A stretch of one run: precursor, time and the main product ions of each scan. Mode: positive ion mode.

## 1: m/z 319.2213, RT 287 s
Mass | 105.070 | 109.105 | 110.103 | 133.107 | 160.127 | 193.126 | 194.127 | 199.148 | 212.240 | 213.240 | 243.204 | 245.227 | 255.212 | 256.211 | 273.222 | 273.298 | 274.226 | 275.196 | 289.217 | 290.219 | 301.215 | 302.219
abundance | 7 | 9 | 8 | 9 | 7 | 18 | 9 | 7 | 46 | 8 | 8 | 8 | 48 | 9 | 78 | 7 | 31 | 7 | 16 | 7 | 100 | 27

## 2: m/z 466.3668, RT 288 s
Mass | 103.041 | 123.114 | 147.108 | 148.098 | 163.145 | 174.107 | 175.096 | 176.126 | 207.118 | 270.253 | 286.272 | 287.279 | 315.280 | 330.303 | 331.303 | 354.195 | 360.305 | 374.323 | 375.330 | 464.356 | 464.394 | 466.373
abundance | 2 | 2 | 2 | 2 | 2 | 2 | 1 | 3 | 1 | 2 | 3 | 2 | 2 | 11 | 4 | 2 | 2 | 3 | 2 | 5 | 2 | 100

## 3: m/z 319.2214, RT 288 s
Mass | 109.103 | 123.118 | 147.118 | 151.111 | 171.116 | 173.132 | 179.106 | 185.132 | 191.142 | 193.125 | 199.151 | 212.237 | 215.179 | 245.153 | 245.228 | 255.211 | 256.213 | 273.221 | 274.224 | 301.215 | 302.223 | 317.211
abundance | 6 | 8 | 4 | 4 | 6 | 5 | 4 | 4 | 4 | 8 | 8 | 11 | 4 | 4 | 4 | 36 | 11 | 100 | 18 | 47 | 7 | 4

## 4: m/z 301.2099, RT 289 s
Mass | 100.955 | 147.121 | 155.072 | 165.171 | 171.115 | 171.141 | 183.112 | 203.112 | 205.050 | 211.150 | 213.163 | 226.162 | 245.135 | 245.156 | 253.176 | 255.210 | 257.194 | 259.123 | 267.195 | 284.122
abundance | 13 | 53 | 58 | 58 | 62 | 42 | 68 | 100 | 35 | 59 | 54 | 54 | 49 | 56 | 49 | 53 | 58 | 50 | 36 | 37

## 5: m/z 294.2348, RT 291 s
Mass | 90.982 | 133.101 | 196.019 | 196.982 | 200.124 | 229.072 | 235.243 | 259.203 | 260.065 | 275.131 | 275.159 | 276.164 | 277.210
abundance | 71 | 45 | 53 | 13 | 100 | 41 | 61 | 31 | 51 | 69 | 75 | 37 | 11

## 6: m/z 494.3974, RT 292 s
Mass | 103.043 | 143.101 | 229.127 | 256.262 | 257.272 | 278.192 | 300.291 | 301.298 | 344.324 | 345.315 | 358.196 | 365.225 | 368.734 | 386.105 | 388.346 | 389.347 | 432.368 | 443.139 | 476.396 | 492.348 | 492.789 | 494.404
abundance | 1 | 2 | 1 | 9 | 2 | 1 | 15 | 2 | 3 | 1 | 1 | 1 | 1 | 1 | 6 | 1 | 3 | 1 | 2 | 2 | 1 | 100

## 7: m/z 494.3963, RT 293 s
Mass | 87.043 | 89.053 | 163.173 | 184.045 | 187.007 | 198.161 | 228.121 | 256.263 | 257.108 | 257.270 | 267.102 | 272.081 | 323.168 | 328.127 | 335.218 | 345.210 | 374.178 | 385.092 | 392.185 | 458.227 | 469.213 | 476.311
abundance | 22 | 25 | 18 | 21 | 22 | 16 | 33 | 100 | 17 | 44 | 18 | 17 | 16 | 22 | 18 | 20 | 19 | 17 | 16 | 16 | 18 | 19

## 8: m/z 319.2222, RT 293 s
Mass | 108.086 | 132.092 | 159.118 | 181.163 | 184.124 | 192.148 | 193.121 | 199.148 | 245.197 | 245.237 | 255.180 | 255.217 | 271.203 | 272.212 | 273.222 | 275.163 | 301.218 | 302.218 | 303.228 | 309.670 | 317.140 | 317.211
abundance | 15 | 13 | 14 | 13 | 12 | 15 | 12 | 17 | 15 | 14 | 24 | 28 | 24 | 19 | 20 | 13 | 40 | 13 | 17 | 11 | 12 | 100

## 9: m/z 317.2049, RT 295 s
Mass | 106.073 | 121.098 | 159.119 | 172.120 | 173.130 | 174.134 | 188.121 | 211.146 | 213.131 | 213.156 | 215.140 | 221.129 | 229.157 | 239.161 | 244.216 | 253.198 | 255.206 | 271.206 | 272.204 | 299.197 | 302.184 | 315.186
abundance | 7 | 7 | 8 | 10 | 10 | 7 | 8 | 17 | 7 | 10 | 10 | 8 | 8 | 7 | 7 | 10 | 7 | 100 | 7 | 9 | 8 | 11

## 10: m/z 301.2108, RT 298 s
Mass | 109.101 | 111.083 | 145.101 | 147.116 | 159.115 | 173.134 | 177.089 | 185.132 | 199.149 | 215.188 | 217.120 | 219.137 | 227.173 | 241.112 | 241.156 | 245.154 | 254.225 | 255.214 | 256.219 | 285.205 | 299.201 | 301.215
abundance | 6 | 6 | 14 | 21 | 14 | 8 | 6 | 10 | 9 | 9 | 13 | 6 | 6 | 12 | 6 | 13 | 6 | 54 | 9 | 6 | 35 | 100

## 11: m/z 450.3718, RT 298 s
Mass | 89.058 | 97.063 | 131.068 | 133.058 | 143.109 | 143.940 | 177.116 | 201.160 | 212.237 | 213.242 | 228.147 | 254.246 | 257.267 | 277.202 | 314.053 | 359.736 | 374.163 | 377.186 | 392.229 | 411.099 | 429.174 | 432.312
abundance | 4 | 5 | 4 | 4 | 5 | 6 | 4 | 4 | 100 | 9 | 6 | 6 | 4 | 5 | 4 | 4 | 3 | 4 | 6 | 4 | 4 | 4

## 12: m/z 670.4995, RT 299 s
Mass | 89.060 | 161.101 | 177.106 | 188.099 | 206.138 | 212.141 | 219.128 | 229.106 | 265.164 | 297.111 | 311.085 | 332.211 | 335.225 | 337.095 | 385.075 | 388.344 | 432.372 | 575.241 | 629.984 | 633.331 | 667.433 | 668.412
abundance | 59 | 46 | 70 | 39 | 46 | 63 | 42 | 45 | 69 | 43 | 42 | 45 | 82 | 53 | 43 | 41 | 42 | 44 | 46 | 55 | 100 | 40

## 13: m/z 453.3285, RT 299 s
Mass | 95.084 | 145.104 | 147.116 | 175.148 | 187.149 | 189.165 | 191.177 | 201.164 | 205.154 | 213.163 | 213.244 | 215.178 | 219.174 | 233.187 | 235.167 | 247.171 | 348.275 | 407.331 | 408.338 | 409.349 | 435.321 | 453.335
abundance | 10 | 7 | 6 | 11 | 18 | 18 | 7 | 25 | 7 | 12 | 7 | 7 | 28 | 6 | 21 | 8 | 6 | 46 | 12 | 11 | 9 | 100

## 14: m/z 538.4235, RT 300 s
Mass | 87.043 | 89.063 | 133.087 | 145.121 | 151.094 | 187.146 | 193.048 | 212.234 | 231.246 | 239.151 | 250.161 | 269.175 | 270.272 | 271.161 | 294.197 | 300.172 | 319.096 | 371.253 | 409.137 | 417.069 | 441.975 | 513.773
abundance | 23 | 59 | 31 | 21 | 27 | 26 | 20 | 100 | 20 | 26 | 32 | 21 | 29 | 42 | 23 | 26 | 27 | 20 | 20 | 25 | 29 | 24

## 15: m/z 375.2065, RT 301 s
Mass | 103.081 | 149.026 | 183.172 | 203.180 | 228.120 | 259.224 | 295.239 | 300.128 | 301.211 | 313.241 | 328.111 | 329.129 | 333.213 | 358.215 | 359.201 | 359.259 | 363.687 | 373.198
abundance | 92 | 72 | 100 | 42 | 54 | 48 | 55 | 46 | 38 | 46 | 49 | 68 | 79 | 41 | 48 | 75 | 62 | 68

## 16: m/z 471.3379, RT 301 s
Mass | 117.055 | 119.090 | 145.104 | 149.026 | 161.132 | 193.051 | 199.146 | 201.165 | 213.159 | 221.084 | 247.167 | 261.186 | 262.129 | 273.216 | 298.229 | 328.227 | 407.327 | 412.268 | 429.118 | 436.334 | 453.297 | 453.338
abundance | 71 | 45 | 52 | 52 | 100 | 74 | 73 | 56 | 50 | 57 | 58 | 57 | 53 | 49 | 60 | 53 | 51 | 45 | 95 | 50 | 58 | 71

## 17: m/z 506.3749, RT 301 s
Mass | 101.060 | 103.038 | 126.098 | 133.090 | 147.072 | 183.122 | 187.152 | 203.175 | 206.132 | 235.170 | 247.168 | 326.234 | 348.278 | 407.325 | 435.328 | 436.341 | 446.721 | 453.340 | 454.340 | 465.309 | 469.322 | 471.350
abundance | 42 | 37 | 34 | 50 | 33 | 44 | 35 | 33 | 36 | 38 | 27 | 30 | 44 | 56 | 45 | 42 | 31 | 100 | 85 | 29 | 28 | 38

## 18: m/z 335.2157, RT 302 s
Mass | 109.104 | 156.092 | 159.117 | 169.101 | 173.132 | 187.153 | 199.149 | 201.168 | 213.133 | 245.222 | 253.198 | 271.204 | 272.206 | 273.222 | 289.217 | 291.235 | 299.201 | 317.212 | 318.218 | 319.224 | 333.209 | 335.219
abundance | 3 | 5 | 4 | 5 | 8 | 3 | 6 | 4 | 3 | 3 | 9 | 50 | 8 | 7 | 4 | 6 | 7 | 100 | 22 | 11 | 9 | 15

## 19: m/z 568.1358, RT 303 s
Mass | 121.105 | 149.023 | 167.095 | 177.133 | 191.038 | 193.049 | 201.027 | 210.059 | 227.183 | 228.119 | 251.169 | 275.168 | 301.218 | 321.976 | 357.204 | 360.072 | 385.088 | 416.145 | 526.225 | 533.138 | 551.132 | 565.316
abundance | 42 | 48 | 39 | 35 | 51 | 83 | 45 | 36 | 41 | 74 | 45 | 36 | 35 | 42 | 37 | 46 | 100 | 41 | 35 | 37 | 83 | 43

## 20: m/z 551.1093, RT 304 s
Mass | 115.961 | 133.090 | 149.026 | 184.039 | 193.051 | 194.053 | 204.146 | 230.243 | 295.189 | 328.189 | 344.987 | 357.212 | 375.195 | 385.087 | 386.094 | 398.004 | 451.146 | 508.393 | 533.095 | 533.124 | 548.309 | 549.289
abundance | 11 | 10 | 17 | 13 | 100 | 14 | 10 | 10 | 13 | 19 | 11 | 12 | 11 | 25 | 11 | 10 | 15 | 13 | 10 | 12 | 10 | 14

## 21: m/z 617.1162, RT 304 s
Mass | 115.072 | 117.098 | 179.124 | 193.049 | 205.146 | 234.175 | 287.128 | 321.110 | 357.205 | 369.167 | 370.197 | 371.163 | 373.198 | 410.189 | 414.221 | 459.272 | 479.205 | 497.049 | 522.265 | 579.141 | 614.361 | 615.368
abundance | 26 | 22 | 31 | 27 | 25 | 34 | 22 | 28 | 23 | 78 | 30 | 24 | 50 | 35 | 22 | 23 | 24 | 28 | 34 | 27 | 82 | 100

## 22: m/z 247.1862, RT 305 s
Mass | 75.035 | 81.068 | 85.114 | 95.086 | 99.084 | 137.132 | 153.006 | 155.143 | 155.198 | 156.145 | 173.156 | 200.087 | 202.137 | 228.935 | 229.180 | 230.181 | 230.984 | 231.194 | 247.188
abundance | 1 | 2 | 3 | 7 | 2 | 7 | 2 | 72 | 1 | 10 | 4 | 1 | 2 | 1 | 100 | 10 | 1 | 1 | 7

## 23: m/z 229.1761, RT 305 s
Mass | 146.933 | 171.065 | 211.125 | 212.240 | 215.124 | 229.177
abundance | 9 | 5 | 8 | 15 | 5 | 100

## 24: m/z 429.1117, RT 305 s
Mass | 95.088 | 125.099 | 133.086 | 175.038 | 193.047 | 194.050 | 197.097 | 237.073 | 245.129 | 271.831 | 281.100 | 291.221 | 319.198 | 341.063 | 341.188 | 342.069 | 385.016 | 385.091 | 386.099 | 427.261 | 427.305 | 429.117
abundance | 6 | 5 | 5 | 5 | 15 | 5 | 5 | 7 | 7 | 5 | 5 | 6 | 5 | 12 | 7 | 16 | 5 | 82 | 13 | 5 | 8 | 100

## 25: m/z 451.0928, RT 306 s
Mass | 87.043 | 163.090 | 175.086 | 195.057 | 213.203 | 241.123 | 261.196 | 269.162 | 275.037 | 314.169 | 336.281 | 349.186 | 353.214 | 387.249 | 389.095 | 392.221 | 393.277 | 408.189 | 430.318 | 448.311 | 449.279 | 451.098
abundance | 6 | 8 | 7 | 6 | 9 | 6 | 9 | 5 | 10 | 7 | 5 | 8 | 6 | 9 | 7 | 5 | 5 | 6 | 5 | 6 | 7 | 100

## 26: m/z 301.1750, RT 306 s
Mass | 95.090 | 109.096 | 123.116 | 132.088 | 177.164 | 191.022 | 193.122 | 211.115 | 213.167 | 227.182 | 237.163 | 239.188 | 254.082 | 255.174 | 255.208 | 257.230 | 265.175 | 283.177 | 285.277 | 298.917 | 299.160 | 299.190
abundance | 30 | 31 | 31 | 49 | 24 | 28 | 38 | 24 | 22 | 27 | 27 | 29 | 29 | 100 | 54 | 41 | 25 | 28 | 24 | 23 | 43 | 28

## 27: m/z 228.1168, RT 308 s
Mass | 127.108 | 151.911 | 164.983 | 200.972 | 228.120
abundance | 4 | 15 | 15 | 17 | 100

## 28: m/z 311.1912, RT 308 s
Mass | 98.984 | 113.135 | 143.009 | 167.104 | 186.885 | 188.152 | 254.877 | 257.184 | 270.948 | 275.209 | 293.207
abundance | 52 | 10 | 100 | 11 | 5 | 6 | 14 | 27 | 5 | 18 | 32

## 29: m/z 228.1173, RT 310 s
Mass | 121.102 | 147.123 | 150.994 | 164.082 | 175.143 | 181.953 | 186.963 | 193.169 | 206.105 | 211.144 | 228.121
abundance | 23 | 21 | 8 | 28 | 14 | 21 | 19 | 22 | 21 | 23 | 100

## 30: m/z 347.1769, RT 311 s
Mass | 139.111 | 157.082 | 160.956 | 165.090 | 181.122 | 186.059 | 187.079 | 213.138 | 215.130 | 219.099 | 233.116 | 261.110 | 271.220 | 283.212 | 285.180 | 286.151 | 303.200 | 316.207 | 329.189 | 345.158 | 345.202 | 345.269
abundance | 34 | 47 | 38 | 36 | 38 | 38 | 45 | 47 | 33 | 66 | 36 | 32 | 33 | 32 | 73 | 43 | 100 | 37 | 42 | 45 | 84 | 33

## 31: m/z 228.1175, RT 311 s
Mass | 93.070 | 101.060 | 111.081 | 155.072 | 186.947 | 191.182 | 201.066 | 209.193 | 213.124
abundance | 75 | 77 | 63 | 84 | 100 | 78 | 18 | 93 | 74

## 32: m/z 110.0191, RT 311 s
Mass | 87.505 | 87.645 | 89.510 | 98.511 | 99.946
abundance | 18 | 26 | 100 | 64 | 22

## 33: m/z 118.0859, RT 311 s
Mass | 118.087
abundance | 100

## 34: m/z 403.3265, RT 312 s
Mass | 100.077 | 105.075 | 133.066 | 149.097 | 157.096 | 191.129 | 248.999 | 268.275 | 277.218 | 311.136 | 316.264 | 317.280 | 331.270 | 349.149 | 351.245 | 359.226 | 361.223 | 367.248 | 368.037 | 370.271 | 401.242 | 403.331
abundance | 7 | 7 | 10 | 10 | 7 | 6 | 8 | 8 | 7 | 6 | 71 | 17 | 9 | 5 | 5 | 7 | 6 | 5 | 6 | 6 | 8 | 100

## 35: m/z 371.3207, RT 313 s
Mass | 268.264 | 269.267
abundance | 100 | 16

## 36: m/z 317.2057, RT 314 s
Mass | 119.088 | 123.120 | 131.085 | 165.129 | 173.136 | 175.121 | 201.091 | 215.149 | 217.129 | 231.164 | 245.230 | 253.194 | 254.198 | 255.212 | 257.166 | 271.207 | 273.225 | 289.219 | 290.266 | 301.212 | 303.204 | 315.184
abundance | 36 | 62 | 28 | 29 | 30 | 37 | 25 | 35 | 23 | 25 | 30 | 48 | 31 | 58 | 31 | 100 | 53 | 39 | 26 | 45 | 26 | 48

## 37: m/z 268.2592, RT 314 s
Mass | 99.077 | 107.076 | 127.151 | 135.095 | 140.983 | 165.103 | 193.065 | 193.120 | 200.108 | 223.105 | 227.083 | 236.090 | 249.173 | 251.179
abundance | 17 | 75 | 55 | 21 | 80 | 20 | 70 | 37 | 100 | 79 | 98 | 19 | 75 | 90

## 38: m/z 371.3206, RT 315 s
Mass | 95.084 | 122.106 | 261.226 | 268.263 | 269.265 | 290.206 | 335.230 | 336.237 | 355.267 | 369.249
abundance | 1 | 1 | 1 | 100 | 19 | 1 | 1 | 1 | 1 | 1

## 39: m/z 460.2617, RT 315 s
Mass | 103.078 | 105.082 | 107.087 | 119.087 | 120.095 | 128.043 | 135.083 | 145.050 | 147.067 | 172.107 | 207.182 | 281.136 | 282.139 | 301.175 | 335.165 | 354.240 | 395.225 | 398.210 | 415.213 | 416.219 | 417.214 | 437.249
abundance | 7 | 5 | 5 | 93 | 4 | 4 | 24 | 5 | 5 | 5 | 4 | 27 | 5 | 4 | 4 | 4 | 6 | 4 | 100 | 23 | 11 | 4

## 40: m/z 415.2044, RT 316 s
Mass | 98.985 | 107.077 | 119.085 | 127.037 | 135.078 | 171.112 | 187.128 | 191.131 | 229.142 | 257.201 | 265.164 | 270.242 | 281.142 | 308.131 | 313.201 | 313.248 | 355.336 | 359.228 | 360.267 | 373.194 | 376.138 | 377.181
abundance | 33 | 50 | 100 | 39 | 35 | 50 | 48 | 35 | 27 | 25 | 38 | 32 | 25 | 32 | 26 | 46 | 30 | 30 | 26 | 46 | 27 | 24

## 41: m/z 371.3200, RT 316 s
Mass | 151.113 | 163.153 | 167.103 | 168.108 | 182.879 | 227.148 | 268.199 | 268.263 | 269.268 | 270.265 | 311.059 | 311.166 | 311.251 | 328.194 | 339.133 | 340.189 | 351.299 | 353.235 | 356.219 | 357.213 | 369.199 | 369.257
abundance | 4 | 4 | 8 | 2 | 3 | 4 | 2 | 100 | 33 | 3 | 5 | 3 | 4 | 4 | 3 | 2 | 4 | 6 | 6 | 2 | 4 | 3

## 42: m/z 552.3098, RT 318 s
Mass | 85.065 | 87.048 | 91.056 | 167.109 | 199.170 | 217.120 | 228.118 | 284.232 | 361.248 | 375.208 | 472.360 | 472.527 | 473.361 | 493.993 | 497.200 | 506.211 | 511.336 | 513.350 | 539.495 | 549.808 | 550.623 | 552.317
abundance | 11 | 9 | 9 | 9 | 12 | 7 | 9 | 7 | 7 | 7 | 100 | 7 | 29 | 8 | 9 | 7 | 7 | 8 | 7 | 8 | 13 | 12

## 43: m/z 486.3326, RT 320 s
Mass | 107.084 | 133.060 | 143.078 | 173.077 | 177.115 | 201.170 | 217.103 | 244.231 | 247.163 | 270.238 | 299.200 | 325.127 | 357.170 | 357.257 | 359.068 | 424.169 | 442.300 | 443.309 | 467.322 | 484.277 | 484.327 | 486.339
abundance | 4 | 3 | 3 | 3 | 4 | 2 | 4 | 28 | 3 | 3 | 2 | 2 | 2 | 3 | 3 | 2 | 2 | 2 | 2 | 3 | 5 | 100

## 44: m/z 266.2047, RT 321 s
Mass | 98.986 | 203.180 | 250.060 | 263.055 | 266.208
abundance | 32 | 18 | 17 | 5 | 100

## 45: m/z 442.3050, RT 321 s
Mass | 87.064 | 89.101 | 139.081 | 149.097 | 167.107 | 177.109 | 193.917 | 209.942 | 211.943 | 225.153 | 234.948 | 235.170 | 282.147 | 355.181 | 362.105 | 362.288 | 380.118 | 381.133 | 403.133 | 424.303 | 439.787 | 440.279
abundance | 29 | 37 | 30 | 31 | 33 | 33 | 38 | 34 | 43 | 33 | 78 | 39 | 37 | 30 | 35 | 31 | 97 | 28 | 100 | 40 | 27 | 32

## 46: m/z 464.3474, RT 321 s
Mass | 89.062 | 93.071 | 133.083 | 173.074 | 219.130 | 226.217 | 265.166 | 270.242 | 271.240 | 283.186 | 314.270 | 315.271 | 316.269 | 327.204 | 358.294 | 359.297 | 402.324 | 403.330 | 412.314 | 439.843 | 446.349 | 447.347
abundance | 11 | 8 | 8 | 8 | 7 | 8 | 6 | 58 | 23 | 6 | 100 | 17 | 9 | 6 | 90 | 12 | 46 | 19 | 7 | 6 | 83 | 9

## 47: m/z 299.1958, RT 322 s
Mass | 119.086 | 147.115 | 155.095 | 156.090 | 159.121 | 160.127 | 166.073 | 169.113 | 177.127 | 194.090 | 196.123 | 197.129 | 199.149 | 210.148 | 211.145 | 239.239 | 253.194 | 254.204 | 255.213 | 257.244 | 281.190 | 297.174
abundance | 7 | 9 | 14 | 9 | 18 | 12 | 8 | 9 | 8 | 10 | 8 | 12 | 10 | 9 | 16 | 8 | 100 | 28 | 18 | 20 | 16 | 8

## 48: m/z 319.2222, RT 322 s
Mass | 107.085 | 121.100 | 151.116 | 165.120 | 173.055 | 173.136 | 177.131 | 183.174 | 189.171 | 199.151 | 215.178 | 245.186 | 255.209 | 257.229 | 270.240 | 271.203 | 273.224 | 274.229 | 301.218 | 302.223 | 317.208 | 319.226
abundance | 5 | 10 | 6 | 9 | 5 | 5 | 5 | 7 | 5 | 5 | 6 | 6 | 18 | 14 | 6 | 7 | 26 | 11 | 14 | 8 | 9 | 100

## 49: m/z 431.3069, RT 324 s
Mass | 103.055 | 107.086 | 117.087 | 133.088 | 175.148 | 202.142 | 212.168 | 237.189 | 259.094 | 270.248 | 305.130 | 307.111 | 308.206 | 325.118 | 333.754 | 349.251 | 352.235 | 364.141 | 402.317 | 411.289 | 413.303 | 429.277
abundance | 33 | 40 | 35 | 29 | 41 | 38 | 63 | 74 | 42 | 39 | 35 | 39 | 38 | 31 | 44 | 36 | 45 | 48 | 100 | 49 | 52 | 37

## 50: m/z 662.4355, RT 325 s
Mass | 89.063 | 149.026 | 177.111 | 201.126 | 271.203 | 273.183 | 284.170 | 290.226 | 299.111 | 299.195 | 311.077 | 311.184 | 324.830 | 325.135 | 358.278 | 402.326 | 433.251 | 435.275 | 461.277 | 477.988 | 660.421 | 660.491
abundance | 54 | 47 | 100 | 49 | 60 | 42 | 49 | 48 | 42 | 35 | 38 | 38 | 35 | 37 | 51 | 40 | 36 | 44 | 82 | 38 | 44 | 77

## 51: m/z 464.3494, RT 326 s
Mass | 133.066 | 135.095 | 157.130 | 163.101 | 171.138 | 193.057 | 197.191 | 199.104 | 226.216 | 227.221 | 229.001 | 237.181 | 237.970 | 282.184 | 283.193 | 287.198 | 299.204 | 343.094 | 405.253 | 416.216 | 420.341 | 447.343
abundance | 2 | 2 | 4 | 2 | 2 | 2 | 1 | 2 | 100 | 10 | 1 | 2 | 1 | 3 | 2 | 1 | 1 | 2 | 2 | 1 | 3 | 1

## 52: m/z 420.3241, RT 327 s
Mass | 114.101 | 177.117 | 182.087 | 211.952 | 226.218 | 227.219 | 230.003 | 247.975 | 270.231 | 293.191 | 307.245 | 317.211 | 335.152 | 357.177 | 360.180 | 381.152 | 403.300 | 404.191 | 415.153 | 418.265 | 418.356 | 420.325
abundance | 12 | 11 | 17 | 11 | 100 | 35 | 7 | 13 | 17 | 9 | 10 | 8 | 12 | 9 | 10 | 13 | 9 | 15 | 11 | 7 | 12 | 26

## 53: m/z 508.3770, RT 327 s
Mass | 83.089 | 99.080 | 101.061 | 142.099 | 155.111 | 226.218 | 227.093 | 227.221 | 238.151 | 249.166 | 257.037 | 257.150 | 305.104 | 320.229 | 327.198 | 358.310 | 417.308 | 454.312 | 455.167 | 464.370 | 478.218 | 506.281
abundance | 6 | 9 | 11 | 6 | 7 | 100 | 7 | 11 | 8 | 6 | 6 | 7 | 6 | 6 | 9 | 7 | 7 | 6 | 6 | 12 | 6 | 10

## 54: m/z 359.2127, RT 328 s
Mass | 173.128 | 173.143 | 181.160 | 229.075 | 255.207 | 263.726 | 268.098 | 283.212 | 299.201 | 301.210 | 301.240 | 303.106 | 316.141 | 331.719 | 339.278 | 341.170 | 341.208 | 342.212 | 342.246 | 343.266 | 357.203 | 357.275
abundance | 10 | 8 | 8 | 14 | 14 | 9 | 9 | 9 | 10 | 14 | 8 | 7 | 8 | 8 | 7 | 12 | 100 | 17 | 6 | 8 | 34 | 8

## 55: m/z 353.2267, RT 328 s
Mass | 107.085 | 137.127 | 175.130 | 179.109 | 181.093 | 187.034 | 217.115 | 235.136 | 235.212 | 251.095 | 255.206 | 262.145 | 274.224 | 289.217 | 299.193 | 301.220 | 307.228 | 318.223 | 333.212 | 335.224 | 336.220 | 353.227
abundance | 19 | 18 | 26 | 45 | 19 | 18 | 18 | 18 | 22 | 19 | 35 | 18 | 26 | 44 | 20 | 34 | 66 | 21 | 19 | 100 | 20 | 24

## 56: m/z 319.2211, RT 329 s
Mass | 99.081 | 121.053 | 123.120 | 133.100 | 135.120 | 136.120 | 171.129 | 175.108 | 189.153 | 197.133 | 199.147 | 201.055 | 215.125 | 255.213 | 256.223 | 271.205 | 273.227 | 274.224 | 283.210 | 299.261 | 301.220 | 317.205
abundance | 30 | 25 | 28 | 38 | 28 | 28 | 27 | 46 | 24 | 25 | 31 | 32 | 25 | 57 | 37 | 47 | 32 | 29 | 38 | 29 | 53 | 100

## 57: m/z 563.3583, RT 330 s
Mass | 101.051 | 177.133 | 178.113 | 199.092 | 228.120 | 248.201 | 321.233 | 333.248 | 358.211 | 359.207 | 359.233 | 411.332 | 445.208 | 457.329 | 457.916 | 485.331 | 525.326 | 526.309 | 560.359 | 561.345 | 561.408 | 563.365
abundance | 17 | 14 | 14 | 14 | 68 | 14 | 14 | 16 | 20 | 14 | 15 | 19 | 12 | 15 | 16 | 20 | 100 | 31 | 19 | 13 | 18 | 18

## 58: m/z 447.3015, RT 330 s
Mass | 105.070 | 131.091 | 161.118 | 175.106 | 181.121 | 189.128 | 207.140 | 229.158 | 235.167 | 236.174 | 247.168 | 261.192 | 299.205 | 316.241 | 389.263 | 393.279 | 411.290 | 412.289 | 423.136 | 429.300 | 429.367 | 430.299
abundance | 14 | 15 | 15 | 22 | 27 | 22 | 19 | 17 | 19 | 15 | 24 | 17 | 16 | 16 | 14 | 23 | 49 | 18 | 14 | 100 | 16 | 36

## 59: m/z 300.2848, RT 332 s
Mass | 151.111 | 155.144 | 159.119 | 173.132 | 189.091 | 201.161 | 211.101 | 211.140 | 247.118 | 247.148 | 252.263 | 253.195 | 253.273 | 254.113 | 255.208 | 256.178 | 281.184 | 281.245 | 282.279 | 283.179 | 298.346 | 300.288
abundance | 2 | 3 | 7 | 2 | 3 | 2 | 5 | 3 | 3 | 2 | 4 | 3 | 3 | 3 | 3 | 2 | 3 | 4 | 21 | 2 | 3 | 100

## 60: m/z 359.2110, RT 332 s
Mass | 105.076 | 136.924 | 153.097 | 185.123 | 199.133 | 200.155 | 241.112 | 253.193 | 270.145 | 273.226 | 278.974 | 295.224 | 313.212 | 322.234 | 323.267 | 324.710 | 339.228 | 341.266 | 341.323 | 342.210 | 357.195 | 357.272
abundance | 52 | 50 | 34 | 50 | 32 | 32 | 35 | 31 | 45 | 23 | 27 | 58 | 33 | 22 | 33 | 42 | 55 | 21 | 35 | 32 | 100 | 40

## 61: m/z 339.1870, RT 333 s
Mass | 175.150 | 183.102 | 201.168 | 211.081 | 245.133 | 259.874 | 282.051 | 291.194 | 291.221 | 299.191 | 301.204 | 303.238 | 320.227 | 321.183 | 321.224 | 322.181 | 323.189 | 337.080 | 337.100 | 337.166 | 337.220 | 339.192
abundance | 3 | 3 | 3 | 2 | 2 | 3 | 2 | 2 | 1 | 2 | 2 | 4 | 3 | 67 | 5 | 6 | 8 | 1 | 2 | 7 | 5 | 100

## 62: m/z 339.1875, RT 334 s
Mass | 105.083 | 137.131 | 143.141 | 147.112 | 163.113 | 193.121 | 211.148 | 229.106 | 239.142 | 273.225 | 274.220 | 298.191 | 301.225 | 302.221 | 303.232 | 321.185 | 321.247 | 322.184 | 323.266 | 337.072 | 337.105 | 337.233
abundance | 5 | 5 | 3 | 4 | 3 | 5 | 5 | 3 | 3 | 3 | 5 | 4 | 4 | 3 | 6 | 100 | 4 | 29 | 3 | 10 | 3 | 4

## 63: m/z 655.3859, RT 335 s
Mass | 123.042 | 164.922 | 177.112 | 194.136 | 197.191 | 299.194 | 321.181 | 322.185 | 336.224 | 337.234 | 338.027 | 339.193 | 339.273 | 340.196 | 341.204 | 362.212 | 380.220 | 381.227 | 497.906 | 604.340 | 622.458 | 638.401
abundance | 2 | 3 | 2 | 2 | 2 | 2 | 44 | 20 | 3 | 3 | 2 | 100 | 3 | 18 | 3 | 11 | 18 | 2 | 2 | 2 | 6 | 2

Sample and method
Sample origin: Homo sapiens
MS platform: maXis
Preparation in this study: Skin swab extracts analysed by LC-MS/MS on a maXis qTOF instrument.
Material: skin swab extract
Title: skin swabs
